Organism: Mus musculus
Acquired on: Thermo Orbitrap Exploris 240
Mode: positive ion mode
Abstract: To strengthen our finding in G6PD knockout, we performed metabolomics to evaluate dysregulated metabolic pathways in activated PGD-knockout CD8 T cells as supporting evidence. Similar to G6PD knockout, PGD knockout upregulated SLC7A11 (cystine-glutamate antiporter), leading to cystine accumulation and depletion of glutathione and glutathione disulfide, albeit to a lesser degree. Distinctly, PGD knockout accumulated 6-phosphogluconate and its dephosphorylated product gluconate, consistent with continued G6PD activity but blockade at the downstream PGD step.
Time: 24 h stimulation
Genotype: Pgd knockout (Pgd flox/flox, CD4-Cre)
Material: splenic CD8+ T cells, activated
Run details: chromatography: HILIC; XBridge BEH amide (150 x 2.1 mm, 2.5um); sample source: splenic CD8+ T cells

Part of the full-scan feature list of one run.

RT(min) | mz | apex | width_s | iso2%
15.69 | 427.945 | 3.2e6 | 25 | -
15.69 | 457.970 | 2.7e6 | 26 | -
15.69 | 269.008 | 1.5e6 | 27 | -
15.69 | 697.916 | 1.1e6 | 25 | -
15.69 | 351.997 | 9.8e5 | 29 | -
15.69 | 510.938 | 7.8e5 | 26 | -
15.71 | 622.952 | 3.0e6 | 28 | -
15.71 | 469.448 | 1.2e6 | 24 | -
15.71 | 686.436 | 1.0e6 | 22 | -
15.71 | 624.931 | 8.5e5 | 32 | -
15.72 | 186.991 | 1.7e6 | 19 | -
15.72 | 390.994 | 1.4e6 | 31 | -
15.72 | 779.919 | 1.2e6 | 22 | -
15.72 | 188.999 | 1.0e6 | 29 | -
15.72 | 750.898 | 8.1e5 | 28 | -
15.74 | 568.491 | 2.4e6 | 17 | -
15.74 | 551.451 | 1.6e6 | 24 | -
15.75 | 496.959 | 4.2e6 | 32 | -
15.75 | 498.469 | 2.3e6 | 21 | -
15.75 | 756.459 | 1.2e6 | 19 | -
15.75 | 527.991 | 8.4e5 | 14 | -
15.75 | 269.011 | 7.6e5 | 15 | -
15.77 | 187.999 | 6.4e6 | 31 | -
15.77 | 661.974 | 4.4e6 | 17 | -
15.77 | 271.003 | 2.5e6 | 27 | -
15.77 | 375.966 | 2.4e6 | 30 | -
15.77 | 703.477 | 1.4e6 | 17 | -
15.77 | 727.438 | 8.9e5 | 22 | -
15.77 | 832.901 | 8.8e5 | 26 | -
15.78 | 351.002 | 6.5e7 | 26 | 2
15.78 | 456.966 | 3.1e7 | 27 | -
15.78 | 579.971 | 7.6e6 | 19 | -
15.78 | 578.962 | 2.6e6 | 29 | -
15.78 | 731.997 | 1.7e6 | 14 | -
15.78 | 890.943 | 1.6e6 | 19 | -
15.78 | 439.926 | 1.5e6 | 30 | -
15.78 | 849.942 | 1.3e6 | 18 | -
15.78 | 518.967 | 1.0e6 | 32 | -
15.78 | 645.435 | 1.0e6 | 24 | -
15.78 | 861.922 | 8.0e5 | 21 | -
15.80 | 620.973 | 2.3e7 | 21 | 3
15.80 | 702.976 | 1.5e7 | 20 | 3
15.80 | 468.947 | 6.0e6 | 25 | -
15.80 | 843.021 | 4.9e6 | 15 | 6
15.80 | 632.953 | 4.7e6 | 20 | -
15.80 | 866.982 | 3.7e6 | 17 | -
15.80 | 808.940 | 3.6e6 | 21 | -
15.80 | 690.995 | 2.6e6 | 15 | -
15.80 | 621.474 | 2.0e6 | 17 | -
15.80 | 767.939 | 2.0e6 | 21 | -
15.80 | 486.489 | 1.7e6 | 18 | -
15.80 | 925.024 | 1.6e6 | 16 | -
15.80 | 633.454 | 1.5e6 | 22 | -
15.80 | 825.981 | 1.4e6 | 14 | -
15.80 | 738.918 | 1.4e6 | 25 | -
15.80 | 786.959 | 1.3e6 | 25 | -
15.80 | 837.961 | 1.3e6 | 14 | -
15.80 | 772.998 | 1.3e6 | 11 | -
15.80 | 878.963 | 1.1e6 | 14 | -
15.81 | 268.998 | 2.2e8 | 28 | -
15.81 | 186.995 | 1.5e8 | 14 | -
15.81 | 433.005 | 7.2e7 | 25 | 2
15.81 | 515.008 | 5.0e7 | 22 | 3
15.81 | 292.960 | 4.3e7 | 32 | 1
15.81 | 374.963 | 3.2e7 | 31 | -
15.81 | 538.969 | 3.1e7 | 25 | 2
15.81 | 597.011 | 2.7e7 | 21 | 3
15.81 | 679.015 | 1.7e7 | 18 | 4
15.81 | 497.968 | 1.1e7 | 21 | -
15.81 | 526.989 | 1.1e7 | 17 | -
15.81 | 761.018 | 8.8e6 | 17 | 5
15.81 | 567.990 | 8.5e6 | 15 | -
15.81 | 784.979 | 8.1e6 | 19 | -
15.81 | 509.948 | 7.1e6 | 24 | -
15.81 | 644.934 | 7.1e6 | 25 | -
15.81 | 485.987 | 6.9e6 | 18 | -
15.81 | 562.931 | 6.7e6 | 29 | -
15.81 | 550.950 | 6.1e6 | 23 | -
15.81 | 608.992 | 5.5e6 | 15 | -
15.81 | 591.952 | 5.5e6 | 21 | -
15.81 | 726.937 | 4.7e6 | 24 | -
15.81 | 673.955 | 4.0e6 | 19 | -
15.81 | 649.994 | 3.7e6 | 14 | -
15.81 | 714.956 | 3.5e6 | 19 | -
15.81 | 521.929 | 3.0e6 | 27 | -
15.81 | 603.932 | 2.9e6 | 25 | -
15.81 | 516.987 | 2.9e6 | 27 | -
15.81 | 527.490 | 2.7e6 | 17 | -
15.81 | 685.935 | 2.7e6 | 22 | -
15.81 | 743.977 | 2.7e6 | 14 | -
15.81 | 415.965 | 2.6e6 | 21 | -
15.81 | 755.958 | 2.6e6 | 18 | -
15.81 | 580.472 | 2.5e6 | 18 | -
15.81 | 472.998 | 2.2e6 | 27 | -
15.81 | 444.985 | 2.1e6 | 19 | -
15.81 | 796.959 | 1.9e6 | 17 | -
15.81 | 609.493 | 1.9e6 | 15 | -
15.81 | 662.475 | 1.8e6 | 16 | -
15.81 | 510.450 | 1.7e6 | 25 | -
15.81 | 128.955 | 1.6e6 | 5 | -
15.81 | 948.985 | 1.4e6 | 15 | -
15.81 | 457.468 | 1.3e6 | 20 | -
15.81 | 660.965 | 1.1e6 | 25 | -
15.81 | 638.013 | 1.0e6 | 14 | -
15.81 | 656.914 | 1.0e6 | 26 | -
15.81 | 785.480 | 9.7e5 | 15 | -
15.81 | 202.078 | 9.7e5 | 61 | -
15.81 | 563.432 | 8.9e5 | 26 | -
15.81 | 604.433 | 8.9e5 | 25 | -
15.81 | 814.000 | 8.3e5 | 12 | -
15.81 | 919.964 | 7.6e5 | 16 | -
15.83 | 539.470 | 2.6e6 | 20 | -
15.83 | 704.955 | 1.9e6 | 25 | -
15.83 | 592.453 | 1.7e6 | 22 | -
15.83 | 269.995 | 1.5e6 | 31 | -
15.83 | 386.944 | 1.4e6 | 28 | -
15.83 | 715.457 | 1.3e6 | 19 | -
15.83 | 434.001 | 1.0e6 | 26 | -
15.83 | 646.913 | 9.5e5 | 32 | -
15.83 | 768.439 | 9.1e5 | 21 | -
15.83 | 809.441 | 8.1e5 | 18 | -
15.83 | 522.430 | 7.7e5 | 26 | -
15.83 | 227.659 | 7.4e5 | 25 | -
15.84 | 615.913 | 1.4e6 | 28 | -
15.84 | 728.916 | 1.0e6 | 30 | -
15.86 | 480.928 | 6.3e6 | 32 | -
15.86 | 574.911 | 1.3e6 | 29 | -
15.86 | 350.919 | 1.3e6 | 25 | -
15.86 | 469.936 | 1.2e6 | 28 | -
15.86 | 187.991 | 1.0e6 | 34 | -
15.86 | 157.084 | 1.0e6 | 41 | -
15.86 | 375.958 | 8.6e5 | 35 | -
15.86 | 668.895 | 7.6e5 | 32 | -
15.87 | 128.954 | 5.3e7 | 18 | -
15.87 | 332.952 | 8.3e6 | 36 | -
15.87 | 398.924 | 7.0e6 | 36 | -
15.87 | 376.942 | 2.9e6 | 35 | -
15.87 | 533.910 | 1.8e6 | 30 | -
15.87 | 492.908 | 1.8e6 | 31 | -
15.87 | 246.933 | 1.7e6 | 27 | -
15.87 | 268.916 | 1.4e6 | 18 | -
15.87 | 586.892 | 1.0e6 | 34 | -
15.87 | 410.905 | 8.8e5 | 5 | -
15.87 | 482.907 | 8.7e5 | 6 | -
15.87 | 520.920 | 8.4e5 | 36 | -
15.87 | 293.955 | 7.5e5 | 35 | -
15.87 | 493.898 | 7.3e5 | 6 | -
15.89 | 250.949 | 1.4e7 | 39 | -
15.89 | 316.921 | 5.6e6 | 39 | -
15.89 | 210.957 | 2.4e6 | 40 | -
15.89 | 400.903 | 1.4e6 | 5 | -
15.89 | 438.917 | 1.0e6 | 7 | -
15.90 | 164.930 | 4.1e6 | 18 | -
15.90 | 422.885 | 9.9e5 | 5 | -
15.92 | 234.918 | 8.8e6 | 5 | -
15.92 | 168.946 | 5.1e6 | 5 | -
15.92 | 274.910 | 3.6e6 | 5 | -
15.92 | 318.900 | 2.3e6 | 5 | -
15.92 | 186.912 | 1.8e6 | 8 | -
15.92 | 340.882 | 1.7e6 | 5 | -
15.92 | 226.905 | 1.5e6 | 6 | -
15.92 | 144.927 | 1.1e6 | 7 | -
15.92 | 402.883 | 8.1e5 | 5 | -
15.92 | 424.865 | 7.7e5 | 5 | -
15.94 | 217.105 | 5.1e6 | 13 | 1
15.94 | 261.131 | 3.9e6 | 10 | -
15.94 | 305.157 | 1.7e6 | 10 | -
15.94 | 142.948 | 1.6e6 | 8 | -
15.96 | 128.953 | 9.4e6 | 8 | -
16.00 | 142.948 | 1.1e6 | 7 | -
16.02 | 173.078 | 9.2e5 | 9 | -
16.21 | 195.123 | 3.7e6 | 18 | -
16.21 | 239.149 | 2.7e6 | 19 | -
16.21 | 156.077 | 1.8e6 | 39 | -
16.26 | 133.097 | 6.8e6 | 4 | -
16.28 | 155.079 | 1.3e6 | 4 | -
16.30 | 133.097 | 1.8e7 | 14 | 1
16.32 | 265.187 | 8.6e5 | 11 | -
16.32 | 177.061 | 7.9e5 | 9 | -
16.49 | 195.123 | 4.3e6 | 17 | -
16.49 | 151.096 | 8.9e5 | 23 | -
16.65 | 203.150 | 3.2e6 | 7 | 6
16.67 | 133.097 | 5.9e6 | 12 | -
16.76 | 283.175 | 7.7e5 | 181 | -
16.82 | 133.097 | 3.1e6 | 7 | -
16.91 | 239.149 | 3.1e6 | 44 | -
16.91 | 156.077 | 2.0e6 | 18 | -
16.99 | 176.122 | 4.2e6 | 5 | -
16.99 | 265.112 | 3.0e6 | 38 | 4
17.03 | 239.149 | 3.1e6 | 17 | -
17.05 | 195.123 | 5.5e6 | 64 | -
17.05 | 151.096 | 1.3e6 | 82 | -
17.05 | 197.101 | 8.6e5 | 11 | -
17.07 | 175.119 | 6.6e7 | 28 | -
17.07 | 176.116 | 9.2e5 | 9 | 1
17.11 | 147.113 | 2.6e6 | 4 | -
17.18 | 147.113 | 4.9e6 | 8 | -
17.18 | 130.086 | 1.6e6 | 15 | -
17.20 | 256.175 | 8.7e5 | 69 | -
17.43 | 300.202 | 1.3e6 | 117 | -
17.60 | 132.102 | 7.6e5 | 53 | -
17.70 | 189.160 | 1.9e6 | 10 | -
17.82 | 239.149 | 2.8e6 | 30 | -
